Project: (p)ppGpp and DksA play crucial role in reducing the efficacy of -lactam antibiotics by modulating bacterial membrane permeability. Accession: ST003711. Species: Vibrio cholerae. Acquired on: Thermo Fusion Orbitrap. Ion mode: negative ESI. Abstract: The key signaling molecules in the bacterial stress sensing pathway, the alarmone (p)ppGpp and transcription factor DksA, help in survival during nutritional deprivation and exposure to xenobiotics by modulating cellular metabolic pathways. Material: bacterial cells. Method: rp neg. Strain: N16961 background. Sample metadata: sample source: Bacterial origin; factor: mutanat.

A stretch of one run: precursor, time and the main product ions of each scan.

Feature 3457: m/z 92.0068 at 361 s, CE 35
65.3027 93
67.8570 75
79.5151 100

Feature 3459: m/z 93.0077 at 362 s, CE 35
68.4114 100
79.3344 85

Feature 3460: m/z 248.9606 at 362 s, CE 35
55.7148 7
62.5384 5
87.8149 6
89.7622 6
112.9852 100
136.5279 7
144.4457 6
145.6065 7
188.2473 7
213.9629 6

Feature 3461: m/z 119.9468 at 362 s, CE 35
53.9813 6
61.9880 100
64.0919 7
95.1195 7
106.9565 7

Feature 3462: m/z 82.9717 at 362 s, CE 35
53.9969 89
56.3843 81
63.1915 93
70.1739 79
75.6910 88
80.7604 100

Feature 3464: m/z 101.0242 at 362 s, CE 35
54.0003 100
67.0738 87
69.9181 81
78.9266 92
92.9261 81
95.8719 82

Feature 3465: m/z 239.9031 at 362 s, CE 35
58.0050 100
70.0451 81
101.9746 90
156.8353 86

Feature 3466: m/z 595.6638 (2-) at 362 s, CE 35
66.7056 11
73.4588 11
78.9586 37
111.0196 14
158.9249 32
272.9577 16
305.0203 11
323.0295 16
384.9851 16
402.9954 32
443.8823 11
595.6638 100
906.4968 10
1141.2714 11

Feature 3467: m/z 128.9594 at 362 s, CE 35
51.1146 74
51.8930 83
55.3081 93
83.4501 75
89.5150 93
91.4559 78
100.0216 75
100.7431 100
109.1564 94

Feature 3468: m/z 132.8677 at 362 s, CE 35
52.1535 56
56.3737 59
61.1208 52
61.4969 52
62.4563 60
63.5101 53
64.7367 62
78.5771 52
101.8359 57
114.7984 54
117.1183 54
129.5556 53
132.8671 100

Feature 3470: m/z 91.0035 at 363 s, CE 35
54.2460 95
55.5892 97
62.6316 85
72.3245 100
74.2048 82

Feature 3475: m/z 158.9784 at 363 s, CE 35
58.9795 12
68.9954 19
80.9222 13
102.9884 100
129.0675 13
130.9833 74

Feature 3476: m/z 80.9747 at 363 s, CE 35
59.1343 90
61.3237 85
62.2302 100

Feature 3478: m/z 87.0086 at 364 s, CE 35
51.8799 83
56.3314 80
63.0258 91
64.0586 87
65.7017 76
66.7242 92
70.9754 100
83.8493 85

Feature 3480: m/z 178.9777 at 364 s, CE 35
50.0404 19
58.9122 17
83.0906 18
90.9978 100
109.8497 17
114.8707 20
134.9873 72

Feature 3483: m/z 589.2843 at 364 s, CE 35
61.9879 66
70.9053 47
112.9852 100
128.0349 78
135.8223 46
150.9092 59
253.8362 57
353.4276 55
384.3348 57
554.4470 63

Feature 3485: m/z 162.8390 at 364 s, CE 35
61.9880 94
109.9914 59
110.9064 62
115.0977 65
118.9921 100
150.0104 62
162.8387 83

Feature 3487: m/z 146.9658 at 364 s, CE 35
61.9881 100

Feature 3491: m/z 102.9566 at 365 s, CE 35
64.7222 75
73.3169 78
74.7429 80
77.5679 69
83.1181 70
83.5880 100
95.8763 76

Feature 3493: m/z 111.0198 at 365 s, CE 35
66.8964 89
78.9586 100
95.1069 70
111.0194 94

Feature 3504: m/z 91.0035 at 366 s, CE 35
55.8218 86
58.1323 66
63.8883 73
71.5463 67
75.2832 100
75.4746 91
76.5114 79

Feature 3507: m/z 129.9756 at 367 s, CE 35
56.0396 1
56.4869 1
58.8094 1
61.9881 100
68.2553 1
84.7235 1
93.5789 1
98.6866 1
105.3266 1
109.6179 1

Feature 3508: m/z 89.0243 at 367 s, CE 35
58.3602 15
68.7921 13
70.9186 14
74.8399 13
76.3459 13
77.5907 13
78.0668 15
82.1959 14
89.0241 100

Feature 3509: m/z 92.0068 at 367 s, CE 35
50.0810 69
50.2865 71
54.6026 75
57.8945 80
59.2573 80
65.6409 75
66.9115 100
70.1099 74
76.2946 87

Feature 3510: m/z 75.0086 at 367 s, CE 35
66.1740 23
75.0085 100

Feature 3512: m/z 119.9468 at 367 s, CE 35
56.2809 8
56.7550 6
60.2855 7
60.3267 6
60.6372 6
61.2825 7
61.9881 100
81.0869 6
95.8956 7
100.4562 7

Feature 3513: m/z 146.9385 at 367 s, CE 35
61.9881 100

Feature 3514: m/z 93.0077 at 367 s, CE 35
55.6666 68
58.7033 83
65.2443 79
68.5621 77
70.1446 83
70.3213 76
73.0486 100
73.5595 90
77.9163 76

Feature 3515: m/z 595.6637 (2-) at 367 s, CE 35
78.9585 39
102.9682 10
111.0198 18
141.7811 10
146.9654 12
155.9153 11
158.9252 11
302.1502 12
384.9850 11
402.9951 29
442.1949 11
595.6628 100
603.2656 13
1151.3198 12

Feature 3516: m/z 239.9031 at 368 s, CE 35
67.0389 79
71.0712 80
72.9449 83
100.0865 92
100.9010 100
127.1055 90
139.0957 81
146.8486 81
149.1279 98
166.9476 100

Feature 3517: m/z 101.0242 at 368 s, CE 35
50.7710 96
53.6833 85
61.1009 82
61.3515 82
67.3186 100
72.7041 79
76.8585 90
80.3226 92

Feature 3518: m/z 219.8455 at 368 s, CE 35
81.0215 88
81.0462 86
142.9125 90
183.1416 100

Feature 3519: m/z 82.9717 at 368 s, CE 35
53.9681 97
56.4166 90
59.4303 89
71.2484 98
74.5316 100

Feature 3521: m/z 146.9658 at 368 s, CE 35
61.9881 100

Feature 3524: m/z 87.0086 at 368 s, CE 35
54.0429 84
54.2366 90
55.8889 93
57.1396 88
60.6112 100
68.3026 93
75.1765 85
79.5088 96

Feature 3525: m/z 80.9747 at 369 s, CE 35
55.7342 87
58.6642 98
63.7708 97
63.9655 96
73.6051 100

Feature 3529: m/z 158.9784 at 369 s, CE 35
59.0400 11
68.0046 9
68.9954 16
70.9161 9
73.9689 10
94.9683 9
102.9884 100
130.9831 66

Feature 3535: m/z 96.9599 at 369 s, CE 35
57.8904 8
64.0352 9
78.9587 100
79.9571 54
96.9598 90

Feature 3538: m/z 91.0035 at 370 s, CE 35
53.2904 77
54.4651 86
56.3676 80
58.0866 83
60.6361 96
66.5574 100
71.2519 83
81.1956 95
85.4977 85

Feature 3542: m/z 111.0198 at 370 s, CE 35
50.5227 25
56.9150 36
59.5057 26
64.1350 33
71.4065 27
76.3320 29
76.9755 26
94.5042 28
96.2754 31
99.7387 29
111.0195 100

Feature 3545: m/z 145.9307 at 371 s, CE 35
57.0431 32
61.9496 27
61.9879 100
118.1443 32

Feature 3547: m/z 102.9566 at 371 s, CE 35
59.5601 82
70.2451 86
74.1106 91
80.8706 91
89.2170 93
97.7700 83
101.4499 100

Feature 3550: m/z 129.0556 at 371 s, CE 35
61.9880 100
67.0591 77
92.1254 75
111.1370 84
117.8730 75

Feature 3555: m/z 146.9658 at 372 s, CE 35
61.9881 100

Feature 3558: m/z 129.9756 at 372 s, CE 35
56.3991 1
61.9881 100
81.2426 1
81.8051 1
97.1895 1
115.5614 1

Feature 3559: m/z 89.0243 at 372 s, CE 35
54.8520 14
60.3438 12
66.9450 13
76.0320 15
89.0241 100

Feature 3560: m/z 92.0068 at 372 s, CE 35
58.9819 82
64.4540 86
64.4935 100
65.5493 90
74.1092 84
78.1472 79
83.4416 82
85.6097 79
87.9676 85
90.3948 89

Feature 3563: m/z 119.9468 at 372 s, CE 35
51.0217 6
54.0409 6
61.9881 100
75.9096 7
95.0378 6

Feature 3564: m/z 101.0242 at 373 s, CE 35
58.6958 81
60.5828 81
74.8972 100
80.1357 81
81.1523 83
83.5861 83

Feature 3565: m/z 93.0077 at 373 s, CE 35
54.9276 92
80.0096 99
83.0194 100

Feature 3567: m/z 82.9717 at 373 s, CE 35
50.8516 74
55.1836 83
56.7497 78
64.0872 100
70.8261 83
73.0781 81

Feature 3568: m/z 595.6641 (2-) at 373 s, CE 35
65.7469 15
68.6540 20
78.9588 77
86.0330 15
111.0194 19
139.7968 17
156.8516 16
158.9250 35
323.0289 23
384.9843 28
402.9948 54
595.6638 100
603.2660 22
772.7039 17

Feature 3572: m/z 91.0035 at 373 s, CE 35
53.1434 90
58.9994 99
63.5880 99
68.4679 97
81.8592 72
86.5940 100
89.1068 88

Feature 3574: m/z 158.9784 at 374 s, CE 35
68.9954 20
84.9504 10
99.0670 11
102.9885 100
130.9834 78

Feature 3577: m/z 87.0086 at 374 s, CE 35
53.1277 86
54.4328 79
54.9052 90
68.2782 96
69.4413 100
72.0783 81
73.9950 86
79.5236 88
85.1339 90

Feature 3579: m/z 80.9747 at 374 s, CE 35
59.0403 100
59.4035 83
60.5642 87
63.4455 91
64.2389 81
67.9138 83
70.1117 93

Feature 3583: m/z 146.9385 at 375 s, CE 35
61.9881 100

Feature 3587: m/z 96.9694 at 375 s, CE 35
55.0751 8
78.9588 100
79.9570 52

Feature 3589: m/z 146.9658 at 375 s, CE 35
61.9881 100

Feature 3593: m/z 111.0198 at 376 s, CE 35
52.9830 59
55.9239 74
56.1616 66
74.1773 65
77.8185 70
78.2830 60
111.0195 100

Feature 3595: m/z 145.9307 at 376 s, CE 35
56.6983 24
57.9148 23
61.9879 100
64.9929 26
95.1422 24
115.5953 27

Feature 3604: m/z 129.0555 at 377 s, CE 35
61.9880 100
85.0291 65
95.9812 54
98.9388 49

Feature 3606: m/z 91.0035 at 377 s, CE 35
59.2216 89
68.8033 80
75.1079 100

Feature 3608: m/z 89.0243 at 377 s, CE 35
50.8357 16
54.5959 12
55.9365 13
60.3549 13
76.5751 14
89.0241 100

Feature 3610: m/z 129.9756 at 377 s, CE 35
61.9881 100
84.0161 1
85.9753 1
105.9965 1

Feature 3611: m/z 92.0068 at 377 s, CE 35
54.3548 75
59.0118 73
59.3665 77
60.6056 84
61.1501 79
61.6290 73
63.5349 76
64.3753 73
68.4344 100
73.9256 79
74.3447 91

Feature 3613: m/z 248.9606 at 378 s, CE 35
63.0136 6
78.9538 6
92.9194 8
107.9681 6
112.9853 100
123.9149 7
136.9097 8

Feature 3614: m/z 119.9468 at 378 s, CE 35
52.5585 8
55.6092 7
59.5475 7
61.2850 7
61.9881 100
86.8508 7
94.3159 7

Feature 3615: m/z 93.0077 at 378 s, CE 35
51.3205 77
58.8608 70
63.2882 77
64.4502 79
66.2622 100
80.1079 82
81.8433 78

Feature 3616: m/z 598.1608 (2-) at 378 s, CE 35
78.9587 41
110.9204 22
131.3636 22
131.3691 22
158.9249 23
246.3091 23
374.5365 23
384.9845 25
402.9933 23
598.1609 100
623.1844 24
674.0416 24
705.3282 23
799.0030 21

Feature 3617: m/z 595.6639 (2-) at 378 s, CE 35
78.9586 36
82.1838 10
119.9465 10
152.6460 10
158.9249 21
226.9532 10
314.4200 12
323.0292 15
384.9845 16
402.9950 26
595.6632 100
603.2603 14
618.9594 13
703.1181 10

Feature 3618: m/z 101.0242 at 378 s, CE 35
51.9044 99
55.2162 91
59.8281 88
83.3240 100
89.1410 96

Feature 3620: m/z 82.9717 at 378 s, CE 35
50.5985 100
52.7985 88
56.9648 88
77.0425 98
79.8381 99

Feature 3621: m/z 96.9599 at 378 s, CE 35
57.0374 8
78.9588 100
79.9571 40
96.9599 76

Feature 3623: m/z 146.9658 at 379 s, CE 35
61.9881 100

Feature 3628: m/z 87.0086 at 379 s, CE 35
52.2264 100
54.6956 86
56.4831 79
57.7171 83
63.9863 79
76.2397 81

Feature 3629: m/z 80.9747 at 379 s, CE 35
56.2721 100
57.9474 77
75.0946 93

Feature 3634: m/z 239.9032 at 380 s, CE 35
69.0614 87
111.0195 100
180.0813 84
214.8547 78
225.8411 77

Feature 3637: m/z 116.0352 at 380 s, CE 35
66.9120 35
85.8914 31
99.9253 100
103.0738 37

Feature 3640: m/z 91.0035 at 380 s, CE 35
53.4059 100
75.5614 98
87.4359 86

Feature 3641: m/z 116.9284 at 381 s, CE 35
59.0135 5
73.0290 16
74.9312 5
99.9255 100
116.9282 63

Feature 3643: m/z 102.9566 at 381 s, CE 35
50.7155 94
58.4733 100
76.8004 95
79.2760 89
98.0633 93

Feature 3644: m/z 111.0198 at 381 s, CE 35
50.3637 35
56.1561 44
59.6698 35
63.8524 35
66.5387 36
73.3897 35
95.8484 37
104.7004 40
111.0196 100

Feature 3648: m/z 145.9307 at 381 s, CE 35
52.1052 30
58.8599 30
61.9879 100
66.3191 31
84.8655 29

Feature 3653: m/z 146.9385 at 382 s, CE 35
61.9881 100

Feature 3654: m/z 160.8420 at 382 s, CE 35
57.3446 39
59.5243 32
60.8749 37
66.3896 37
79.4471 40
87.6609 36
88.4466 37
100.6321 34
104.9861 47
123.2218 39
143.2120 40
160.8417 100

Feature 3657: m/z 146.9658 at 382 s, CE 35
61.9881 100

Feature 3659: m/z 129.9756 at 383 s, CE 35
61.9881 100
80.0092 1

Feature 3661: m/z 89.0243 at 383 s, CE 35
56.8957 13
59.0135 12
86.0193 11
89.0241 100

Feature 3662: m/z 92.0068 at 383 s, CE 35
50.1189 84
52.5644 100
56.2227 89
66.1054 96
73.0564 80
77.0220 86

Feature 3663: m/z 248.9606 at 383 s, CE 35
65.0133 7
74.8738 6
92.9196 13
112.9854 100
120.1099 7
136.9094 8
137.8891 7
